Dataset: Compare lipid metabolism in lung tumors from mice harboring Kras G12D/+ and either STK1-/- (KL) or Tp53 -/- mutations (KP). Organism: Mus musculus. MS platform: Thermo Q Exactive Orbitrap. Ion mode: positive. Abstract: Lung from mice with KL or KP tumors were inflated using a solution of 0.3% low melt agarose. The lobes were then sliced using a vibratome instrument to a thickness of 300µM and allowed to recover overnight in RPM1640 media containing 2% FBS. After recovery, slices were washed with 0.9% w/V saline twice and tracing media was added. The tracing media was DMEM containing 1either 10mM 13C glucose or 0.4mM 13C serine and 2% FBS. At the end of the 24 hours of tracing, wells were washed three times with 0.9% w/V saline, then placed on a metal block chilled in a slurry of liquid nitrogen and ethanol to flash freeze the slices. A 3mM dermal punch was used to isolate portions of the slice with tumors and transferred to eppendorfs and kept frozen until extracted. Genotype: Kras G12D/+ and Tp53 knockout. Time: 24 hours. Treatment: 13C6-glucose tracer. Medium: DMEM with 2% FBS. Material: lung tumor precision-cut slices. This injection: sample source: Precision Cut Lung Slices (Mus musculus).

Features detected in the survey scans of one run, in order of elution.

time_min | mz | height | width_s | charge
16.18 | 891.801 | 1.6e6 | 23 | 1
16.18 | 866.768 | 1.0e6 | 17 | -
16.18 | 874.715 | 9.7e5 | 10 | -
16.19 | 1686.531 | 6.1e6 | 15 | 1
16.19 | 855.731 | 3.9e6 | 21 | -
16.19 | 1685.465 | 1.4e6 | 7 | 1
16.19 | 1002.850 | 9.2e5 | 6 | -
16.20 | 872.850 | 3.7e6 | 16 | -
16.20 | 664.679 | 1.8e6 | 9 | 1
16.20 | 862.754 | 7.9e5 | 13 | -
16.21 | 869.700 | 4.4e6 | 21 | -
16.21 | 830.725 | 2.8e6 | 15 | 1
16.21 | 682.689 | 2.7e6 | 8 | 1
16.21 | 863.786 | 1.2e6 | 7 | -
16.21 | 866.798 | 1.0e6 | 10 | -
16.21 | 1534.405 | 9.5e5 | 8 | 1
16.21 | 686.703 | 9.3e5 | 8 | -
16.21 | 1430.002 | 7.9e5 | 9 | -
16.21 | 867.833 | 7.3e6 | 18 | -
16.21 | 866.830 | 7.0e6 | 17 | -
16.21 | 872.710 | 6.6e6 | 19 | -
16.21 | 554.513 | 6.1e6 | 20 | 1
16.21 | 871.764 | 4.5e6 | 11 | -
16.21 | 858.742 | 4.2e6 | 19 | 1
16.21 | 870.844 | 3.3e6 | 19 | -
16.21 | 1680.511 | 3.0e6 | 17 | -
16.21 | 876.863 | 2.0e6 | 18 | -
16.21 | 1692.490 | 1.6e6 | 7 | -
16.21 | 700.658 | 1.5e6 | 7 | 1
16.21 | 883.796 | 1.3e6 | 7 | -
16.21 | 878.871 | 1.3e6 | 18 | -
16.21 | 577.509 | 1.1e6 | 16 | -
16.21 | 1684.463 | 9.0e5 | 16 | -
16.21 | 667.688 | 8.1e5 | 8 | -
16.22 | 1689.479 | 2.2e6 | 15 | 1
16.22 | 552.507 | 1.8e6 | 20 | -
16.22 | 862.784 | 9.3e5 | 23 | -
16.22 | 1449.977 | 8.5e5 | 16 | 1
16.23 | 810.756 | 9.0e5 | 17 | -
16.24 | 873.713 | 3.0e6 | 19 | -
16.24 | 823.758 | 8.0e5 | 8 | -
16.25 | 1685.527 | 6.8e6 | 15 | -
16.25 | 1427.997 | 1.5e6 | 17 | -
16.26 | 551.503 | 4.3e6 | 21 | -
16.26 | 666.685 | 1.6e6 | 8 | -
16.26 | 879.874 | 1.2e6 | 16 | -
16.27 | 893.801 | 2.5e6 | 23 | -
16.28 | 636.665 | 3.7e6 | 7 | 1
16.28 | 1447.029 | 1.0e6 | 8 | -
16.28 | 867.773 | 8.6e5 | 19 | -
16.28 | 672.507 | 8.2e5 | 16 | -
16.29 | 929.816 | 4.8e6 | 25 | -
16.29 | 1693.553 | 8.5e5 | 19 | -
16.30 | 906.839 | 2.8e6 | 29 | -
16.30 | 638.672 | 1.4e6 | 7 | -
16.30 | 863.743 | 8.4e5 | 8 | -
16.31 | 1445.022 | 1.8e6 | 9 | 1
16.31 | 686.681 | 1.2e6 | 7 | 1
16.31 | 630.619 | 1.1e6 | 19 | -
16.31 | 813.765 | 8.9e5 | 8 | -
16.32 | 704.692 | 1.3e6 | 7 | 1
16.33 | 703.575 | 1.8e6 | 4 | -
16.33 | 933.733 | 1.5e6 | 13 | -
16.33 | 956.765 | 8.3e5 | 6 | -
16.34 | 958.823 | 2.7e6 | 21 | 1
16.34 | 1735.543 | 8.6e5 | 7 | -
16.34 | 996.784 | 2.1e6 | 12 | -
16.35 | 921.764 | 5.2e6 | 26 | -
16.35 | 934.735 | 9.1e5 | 18 | -
16.36 | 997.726 | 6.6e6 | 12 | 1
16.36 | 671.503 | 1.3e6 | 9 | -
16.36 | 865.668 | 7.9e5 | 4 | 1
16.37 | 923.709 | 4.3e6 | 25 | -
16.37 | 1013.699 | 1.8e6 | 8 | 1
16.37 | 930.820 | 1.7e6 | 21 | -
16.37 | 687.624 | 9.7e5 | 8 | -
16.38 | 913.795 | 2.9e6 | 21 | -
16.38 | 936.801 | 2.1e6 | 21 | -
16.38 | 875.732 | 1.3e6 | 13 | 1
16.41 | 1051.915 | 2.5e6 | 17 | 1
16.41 | 881.743 | 1.4e6 | 13 | -
16.41 | 874.727 | 2.6e6 | 12 | -
16.41 | 722.629 | 7.9e5 | 8 | -
16.42 | 925.715 | 9.9e5 | 25 | -
16.42 | 1457.022 | 8.8e5 | 7 | -
16.43 | 847.750 | 3.5e6 | 16 | -
16.43 | 602.523 | 2.4e6 | 13 | 1
16.43 | 917.851 | 1.2e6 | 16 | -
16.44 | 849.696 | 2.5e6 | 13 | 1
16.44 | 948.714 | 1.5e6 | 12 | -
16.44 | 937.806 | 1.4e6 | 19 | -
16.44 | 940.687 | 9.1e5 | 23 | -
16.44 | 842.767 | 8.1e5 | 14 | -
16.45 | 1473.045 | 2.5e6 | 13 | -
16.46 | 601.519 | 5.7e6 | 14 | -
16.46 | 806.723 | 3.9e6 | 18 | 1
16.46 | 926.813 | 2.5e6 | 4 | -
16.46 | 947.709 | 1.5e6 | 12 | -
16.47 | 911.828 | 6.4e6 | 26 | -
16.47 | 910.821 | 5.6e6 | 15 | -
16.47 | 1454.012 | 4.3e6 | 12 | 1
16.47 | 1475.995 | 2.4e6 | 11 | -
16.47 | 537.524 | 1.8e6 | 27 | -
16.47 | 863.748 | 1.3e6 | 17 | -
16.48 | 939.812 | 1.9e6 | 24 | -
16.48 | 916.845 | 1.2e6 | 18 | -
16.48 | 914.800 | 1.9e6 | 22 | 1
16.48 | 1022.818 | 8.4e5 | 16 | -
16.49 | 1471.039 | 6.1e6 | 13 | 1
16.49 | 1003.835 | 9.0e5 | 16 | 1
16.49 | 1474.047 | 8.2e5 | 13 | -
16.49 | 921.863 | 8.2e5 | 14 | 1
16.50 | 1476.997 | 1.9e6 | 12 | 1
16.50 | 913.762 | 1.8e6 | 14 | 1
16.51 | 913.834 | 4.5e6 | 20 | 1
16.51 | 912.832 | 3.7e6 | 23 | -
16.51 | 907.815 | 3.7e6 | 18 | -
16.51 | 938.812 | 8.3e5 | 4 | -
16.52 | 603.535 | 1.1e6 | 12 | -
16.54 | 884.771 | 1.5e6 | 7 | -
16.55 | 998.817 | 5.0e6 | 28 | 1
16.55 | 597.488 | 1.1e6 | 23 | -
16.55 | 1128.316 | 8.4e6 | 7 | 1
16.55 | 905.808 | 5.6e6 | 21 | 1
16.55 | 922.725 | 4.8e6 | 20 | 1
16.55 | 908.757 | 4.1e6 | 19 | -
16.55 | 919.716 | 3.9e6 | 24 | 1
16.55 | 563.540 | 1.7e6 | 25 | 1
16.55 | 841.766 | 1.5e6 | 15 | -
16.55 | 939.686 | 1.3e6 | 19 | -
16.55 | 958.771 | 1.2e6 | 8 | 1
16.55 | 864.750 | 9.0e5 | 6 | -
16.55 | 983.873 | 8.1e5 | 13 | -
16.56 | 969.731 | 8.3e5 | 10 | 1
16.57 | 746.681 | 2.7e6 | 24 | 1
16.58 | 924.711 | 2.9e6 | 27 | -
16.58 | 860.795 | 2.8e6 | 16 | -
16.58 | 955.823 | 1.6e6 | 15 | -
16.58 | 1783.552 | 1.3e6 | 14 | -
16.58 | 944.819 | 1.2e6 | 15 | -
16.58 | 1786.564 | 1.1e6 | 8 | 1
16.58 | 1789.512 | 8.9e5 | 13 | -
16.58 | 885.772 | 8.2e5 | 18 | -
16.59 | 1001.826 | 2.7e6 | 46 | 1
16.59 | 891.783 | 1.2e6 | 4 | -
16.60 | 910.822 | 3.9e6 | 4 | -
16.60 | 865.805 | 1.2e6 | 17 | -
16.60 | 1787.503 | 8.7e5 | 18 | -
16.61 | 546.525 | 9.8e5 | 8 | -
16.62 | 922.767 | 1.4e6 | 23 | -
16.62 | 864.801 | 1.8e6 | 23 | -
16.62 | 809.490 | 1.1e6 | 8 | 1
16.62 | 529.498 | 9.6e5 | 7 | -
16.63 | 940.810 | 1.7e6 | 32 | -
16.63 | 943.816 | 1.7e6 | 24 | -
16.63 | 1784.556 | 1.0e6 | 11 | 1
16.64 | 1782.548 | 9.3e5 | 18 | -
16.64 | 593.587 | 8.6e5 | 7 | -
16.66 | 931.806 | 2.4e6 | 18 | 1
16.66 | 979.761 | 1.5e6 | 16 | -
16.66 | 921.719 | 1.1e6 | 5 | -
16.66 | 1788.509 | 1.1e6 | 12 | -
16.66 | 909.760 | 1.1e6 | 16 | -
16.67 | 696.650 | 7.9e5 | 12 | -
16.68 | 881.759 | 8.9e5 | 19 | -
16.68 | 712.603 | 8.1e5 | 10 | -
16.69 | 910.822 | 3.2e6 | 5 | -
16.69 | 929.798 | 1.2e6 | 4 | -
16.69 | 977.756 | 5.1e6 | 16 | 1
16.70 | 941.811 | 1.0e6 | 14 | -
16.70 | 956.856 | 8.6e5 | 26 | -
16.70 | 684.704 | 8.5e5 | 7 | 1
16.71 | 680.691 | 7.0e6 | 8 | 1
16.71 | 980.765 | 3.3e6 | 18 | 1
16.72 | 993.733 | 1.0e6 | 12 | 1
16.74 | 864.695 | 3.2e6 | 10 | -
16.74 | 882.725 | 2.9e6 | 11 | 1
16.74 | 683.701 | 8.6e5 | 8 | -
16.75 | 910.823 | 3.2e6 | 9 | -
16.75 | 1497.054 | 2.8e6 | 12 | 1
16.76 | 865.699 | 1.2e6 | 8 | -
16.77 | 863.691 | 5.5e6 | 12 | -
16.77 | 1481.031 | 2.2e6 | 13 | 1
16.77 | 982.775 | 9.5e5 | 14 | -
16.78 | 1502.009 | 1.3e6 | 10 | 1
16.79 | 1499.061 | 1.3e6 | 11 | 1
16.80 | 954.847 | 2.3e6 | 25 | 1
16.80 | 980.864 | 9.5e5 | 36 | -
16.81 | 627.535 | 2.2e6 | 13 | 1
16.82 | 930.754 | 5.2e6 | 13 | 1
16.82 | 1480.027 | 2.0e6 | 12 | -
16.82 | 957.856 | 1.3e6 | 27 | -
16.82 | 1504.015 | 9.4e5 | 9 | -
16.82 | 1077.930 | 1.6e6 | 20 | 1
16.82 | 1758.547 | 8.7e5 | 6 | 1
16.83 | 930.791 | 9.0e5 | 14 | -
16.85 | 957.799 | 2.1e6 | 14 | 1
16.86 | 897.765 | 5.5e6 | 26 | -
16.86 | 1018.785 | 3.0e6 | 12 | -
16.86 | 912.801 | 2.5e6 | 18 | -
16.86 | 858.745 | 8.2e5 | 25 | -
16.88 | 915.812 | 2.0e6 | 25 | -
16.88 | 959.745 | 1.1e6 | 15 | -
16.88 | 674.681 | 1.0e6 | 11 | 1
16.89 | 900.714 | 3.1e6 | 22 | -
16.89 | 1019.788 | 2.2e6 | 14 | 1
16.89 | 989.698 | 2.1e6 | 13 | 1
16.89 | 910.824 | 2.0e6 | 7 | -
16.89 | 692.691 | 1.3e6 | 9 | 1
16.89 | 998.779 | 8.2e5 | 20 | -
16.89 | 915.682 | 1.2e6 | 21 | 1
16.93 | 899.711 | 4.8e6 | 22 | -
16.94 | 975.731 | 2.5e6 | 15 | -
16.94 | 573.488 | 9.2e5 | 15 | -
16.96 | 923.710 | 4.1e6 | 14 | -
16.96 | 836.797 | 1.1e6 | 23 | -
16.96 | 561.524 | 9.5e5 | 23 | 1
16.96 | 925.717 | 8.7e5 | 12 | -
16.97 | 922.766 | 1.3e6 | 8 | -
16.97 | 648.577 | 9.0e5 | 13 | -
16.98 | 830.760 | 6.1e6 | 22 | -
16.98 | 725.694 | 1.3e6 | 19 | -
16.98 | 722.665 | 1.2e6 | 12 | 1
16.98 | 939.685 | 8.9e5 | 6 | -
16.99 | 886.825 | 4.0e6 | 21 | -
17.00 | 930.821 | 7.8e6 | 21 | -
17.00 | 834.791 | 6.7e6 | 24 | 1
17.00 | 924.713 | 3.6e6 | 10 | -
17.00 | 903.820 | 1.5e6 | 6 | -
17.00 | 934.775 | 1.3e6 | 12 | 1
17.00 | 884.786 | 1.2e6 | 3 | 1
17.00 | 935.838 | 9.4e5 | 15 | -
17.01 | 831.763 | 3.4e6 | 22 | 1
17.01 | 882.811 | 3.3e6 | 26 | -
17.01 | 642.618 | 1.5e6 | 14 | -
17.01 | 892.847 | 1.3e6 | 12 | -
17.01 | 917.813 | 1.1e6 | 25 | -
17.01 | 726.697 | 9.0e5 | 17 | -
17.01 | 978.849 | 8.5e5 | 14 | -
17.02 | 885.823 | 4.8e6 | 22 | -
17.02 | 883.814 | 4.2e6 | 21 | -
17.02 | 890.839 | 2.6e6 | 21 | -
17.03 | 884.820 | 3.9e6 | 14 | -
17.03 | 931.825 | 2.5e6 | 19 | -
17.03 | 647.573 | 1.7e6 | 14 | -
17.03 | 605.532 | 1.1e6 | 7 | -
17.03 | 900.732 | 8.7e5 | 13 | -
17.04 | 575.503 | 3.1e6 | 23 | -
17.04 | 1742.514 | 1.5e6 | 14 | -
17.04 | 920.821 | 1.2e6 | 9 | 1
17.05 | 887.828 | 5.4e6 | 24 | -
17.05 | 896.719 | 2.6e6 | 24 | -
17.05 | 578.523 | 1.2e6 | 18 | -
17.05 | 891.812 | 8.6e5 | 9 | -
17.06 | 884.757 | 3.7e6 | 24 | -
17.07 | 898.726 | 3.8e6 | 25 | 1
17.07 | 891.841 | 2.8e6 | 23 | -
17.07 | 893.849 | 1.4e6 | 14 | -
17.07 | 1447.039 | 1.3e6 | 10 | 1
17.07 | 860.772 | 1.3e6 | 7 | -
17.07 | 1430.012 | 1.3e6 | 7 | 1
17.07 | 1737.496 | 1.2e6 | 10 | -
17.07 | 970.734 | 9.6e5 | 20 | -
17.07 | 933.831 | 9.1e5 | 12 | -
17.08 | 907.806 | 3.2e6 | 16 | -
17.08 | 739.655 | 1.8e6 | 10 | -
17.09 | 895.716 | 4.2e6 | 19 | -
17.09 | 888.832 | 3.4e6 | 26 | -
17.09 | 576.507 | 1.3e6 | 24 | -
17.10 | 1737.559 | 2.3e6 | 14 | 1
17.10 | 897.723 | 1.2e6 | 6 | -
17.10 | 577.519 | 4.0e6 | 16 | -
17.10 | 688.602 | 3.1e6 | 14 | -
17.10 | 1731.538 | 1.6e6 | 16 | 1
17.11 | 1734.549 | 3.4e6 | 16 | 1
17.11 | 578.513 | 2.6e6 | 21 | 1
17.11 | 916.810 | 2.1e6 | 23 | -
17.11 | 581.532 | 1.0e6 | 17 | -
17.11 | 861.774 | 9.4e5 | 13 | -
17.11 | 897.719 | 8.7e5 | 19 | -
17.12 | 889.835 | 4.7e6 | 24 | -
17.12 | 604.529 | 2.5e6 | 20 | -
17.13 | 881.747 | 3.9e6 | 23 | -
17.13 | 1739.504 | 1.7e6 | 16 | -
17.13 | 919.819 | 1.7e6 | 25 | -
17.14 | 736.645 | 1.2e6 | 9 | 1
17.15 | 1743.518 | 1.0e6 | 14 | -
17.15 | 932.829 | 9.5e5 | 17 | -
17.15 | 1736.492 | 9.2e5 | 14 | -
17.16 | 797.733 | 3.2e6 | 16 | 1
17.16 | 580.529 | 2.4e6 | 21 | -
17.16 | 1740.508 | 1.9e6 | 15 | 1
17.17 | 889.795 | 4.3e6 | 27 | 1
17.17 | 818.723 | 3.3e6 | 16 | 1
17.17 | 689.606 | 1.6e6 | 14 | 1
17.17 | 882.783 | 1.4e6 | 7 | -
17.17 | 857.761 | 1.3e6 | 9 | 1
17.17 | 885.759 | 1.1e6 | 14 | -
17.17 | 724.608 | 9.2e5 | 17 | -
17.17 | 812.655 | 8.7e5 | 6 | 1
17.19 | 632.634 | 9.3e5 | 3 | -
17.20 | 648.507 | 9.9e5 | 26 | -
17.22 | 889.668 | 9.0e5 | 16 | 1
17.22 | 964.908 | 9.0e5 | 5 | -
17.23 | 647.503 | 1.7e6 | 27 | -
17.24 | 873.695 | 3.9e6 | 15 | -
17.24 | 909.731 | 1.8e6 | 23 | -
17.24 | 937.806 | 1.1e6 | 20 | -
17.24 | 1007.875 | 8.1e5 | 28 | -
17.26 | 723.605 | 1.6e6 | 19 | -
17.26 | 919.718 | 8.1e5 | 7 | -
17.27 | 940.815 | 7.9e5 | 13 | -
17.28 | 910.735 | 1.4e6 | 13 | 1
17.29 | 911.790 | 4.5e6 | 18 | -
17.29 | 899.709 | 4.0e6 | 15 | -
17.29 | 883.785 | 2.8e6 | 16 | -
17.29 | 975.784 | 1.4e6 | 13 | -
17.29 | 987.795 | 1.3e6 | 12 | -
17.29 | 735.573 | 1.0e6 | 17 | -
17.30 | 965.699 | 4.2e6 | 15 | -
17.30 | 886.785 | 3.3e6 | 27 | 1
17.30 | 875.710 | 2.5e6 | 11 | 1
17.30 | 882.782 | 1.8e6 | 25 | -
17.30 | 952.735 | 1.4e6 | 13 | -
17.30 | 1027.843 | 1.2e6 | 18 | 1
17.30 | 623.503 | 1.2e6 | 15 | 1
17.30 | 932.855 | 1.7e6 | 34 | -
17.30 | 907.784 | 1.3e6 | 20 | -
17.31 | 833.742 | 2.6e6 | 30 | -
17.31 | 986.792 | 1.6e6 | 14 | -
17.31 | 535.508 | 8.5e5 | 19 | -
17.31 | 523.472 | 8.4e5 | 25 | -
17.32 | 881.778 | 6.3e6 | 42 | -
17.32 | 951.732 | 4.8e6 | 13 | -
17.32 | 1456.027 | 9.8e5 | 19 | -
17.34 | 966.702 | 2.8e6 | 14 | 1
17.34 | 974.781 | 1.6e6 | 13 | -
17.36 | 934.860 | 2.0e6 | 35 | -
17.36 | 603.535 | 1.4e6 | 18 | -
17.36 | 963.904 | 9.3e5 | 29 | -
17.37 | 930.847 | 5.4e6 | 30 | -
17.37 | 900.712 | 2.3e6 | 12 | 1
17.37 | 939.812 | 1.4e6 | 29 | -
17.37 | 888.792 | 1.0e6 | 13 | -
17.37 | 834.746 | 9.1e5 | 9 | -
17.37 | 910.786 | 6.1e6 | 19 | -
17.37 | 832.739 | 4.0e6 | 29 | -
17.37 | 854.760 | 3.2e6 | 15 | -
17.37 | 1025.836 | 1.5e6 | 23 | -
17.37 | 999.740 | 1.2e6 | 12 | -
17.37 | 866.832 | 8.6e5 | 13 | -
17.37 | 939.851 | 8.5e5 | 17 | -
17.38 | 902.817 | 3.6e6 | 19 | -
17.38 | 933.858 | 3.6e6 | 41 | -
17.38 | 799.678 | 1.7e6 | 20 | -
17.38 | 915.684 | 1.0e6 | 16 | 1
17.39 | 935.863 | 1.3e6 | 25 | 1
17.40 | 884.842 | 1.7e6 | 14 | -
17.41 | 856.739 | 2.3e6 | 15 | -
17.41 | 931.763 | 1.4e6 | 30 | -
17.41 | 982.782 | 9.0e5 | 24 | -
17.42 | 1024.833 | 1.7e6 | 27 | -
17.42 | 800.682 | 1.0e6 | 25 | 1
17.42 | 860.808 | 8.6e5 | 28 | -
17.43 | 931.851 | 3.5e6 | 38 | -
17.44 | 999.820 | 5.5e6 | 20 | 1
17.44 | 806.759 | 4.4e6 | 19 | 1
17.44 | 855.763 | 1.8e6 | 17 | -
17.44 | 1003.833 | 1.3e6 | 16 | -
17.44 | 1473.053 | 1.2e6 | 18 | 1
17.44 | 890.765 | 1.2e6 | 20 | -
17.44 | 862.822 | 2.1e6 | 24 | 1
17.44 | 885.846 | 1.2e6 | 12 | -
17.44 | 1457.030 | 1.0e6 | 17 | -
17.44 | 762.660 | 9.3e5 | 12 | -
17.44 | 1000.744 | 9.2e5 | 12 | -
17.45 | 1426.391 | 3.0e6 | 14 | 1
17.45 | 1424.391 | 2.0e6 | 12 | -
17.45 | 934.772 | 1.5e6 | 21 | -
17.45 | 997.794 | 1.4e6 | 14 | -
17.46 | 934.821 | 2.7e6 | 20 | 1
17.46 | 867.780 | 1.8e6 | 16 | -
17.46 | 889.762 | 1.6e6 | 19 | -
17.46 | 857.742 | 1.3e6 | 15 | -
17.46 | 958.774 | 1.3e6 | 31 | -
17.46 | 765.670 | 1.2e6 | 15 | -
17.46 | 706.649 | 8.4e5 | 15 | -
17.47 | 998.817 | 7.8e6 | 20 | -
17.47 | 886.814 | 3.9e6 | 19 | -
17.47 | 937.844 | 1.3e6 | 24 | -
17.47 | 960.896 | 8.7e5 | 36 | 1
17.48 | 1425.392 | 2.9e6 | 13 | -
17.49 | 1002.828 | 2.7e6 | 18 | -
17.49 | 912.838 | 1.2e6 | 24 | -
17.50 | 932.767 | 6.2e6 | 27 | -
17.50 | 957.770 | 3.3e6 | 30 | -
17.50 | 957.820 | 9.4e5 | 9 | -
17.51 | 929.757 | 5.6e6 | 28 | 1
17.51 | 945.732 | 1.1e6 | 20 | 1
17.51 | 868.782 | 1.2e6 | 15 | -
